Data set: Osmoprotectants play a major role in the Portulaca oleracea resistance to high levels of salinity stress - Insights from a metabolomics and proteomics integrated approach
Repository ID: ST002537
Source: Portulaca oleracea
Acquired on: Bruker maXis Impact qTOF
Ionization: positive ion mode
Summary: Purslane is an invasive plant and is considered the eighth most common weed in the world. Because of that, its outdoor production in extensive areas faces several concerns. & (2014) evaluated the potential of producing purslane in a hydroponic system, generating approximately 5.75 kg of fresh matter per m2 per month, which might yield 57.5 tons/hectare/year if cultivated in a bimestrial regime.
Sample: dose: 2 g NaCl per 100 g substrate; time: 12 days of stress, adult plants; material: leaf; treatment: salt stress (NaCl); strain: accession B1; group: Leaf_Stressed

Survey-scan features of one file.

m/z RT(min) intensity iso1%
384.371 16.72 1.4e3 -
660.667 16.72 1.1e3 -
1006.832 16.72 8.4e2 -
839.101 16.73 8.9e2 -
872.773 16.73 8.5e2 -
998.810 16.74 1.1e3 -
886.786 16.74 1.1e3 -
782.761 16.74 9.2e2 -
1000.820 16.75 1.2e3 62
710.685 16.75 9.6e2 -
794.722 16.75 9.3e2 -
925.663 16.75 8.7e2 -
954.683 16.76 8.5e2 78
797.246 16.77 1.1e3 -
531.852 16.77 9.0e2 -
977.828 16.77 8.3e2 -
855.737 16.78 1.3e3 -
491.838 16.79 1.1e3 -
780.559 16.79 8.4e2 -
681.495 16.81 9.4e2 -
297.244 16.81 8.8e2 -
782.724 16.81 8.3e2 -
897.645 16.82 1.0e3 -
896.643 16.82 8.7e2 -
836.610 16.82 8.3e2 -
345.133 16.83 1.4e3 -
441.298 16.83 8.3e2 -
758.886 16.84 1.1e3 -
815.710 16.84 8.7e2 -
458.261 16.86 8.7e2 -
897.722 16.87 2.0e3 -
361.028 16.87 1.0e3 -
984.207 16.87 9.3e2 -
762.715 16.88 1.7e3 -
423.399 16.88 1.4e3 -
877.797 16.88 1.3e3 -
945.732 16.88 1.3e3 82
881.750 16.89 1.3e3 -
505.856 16.89 9.8e2 -
324.153 16.90 1.3e3 -
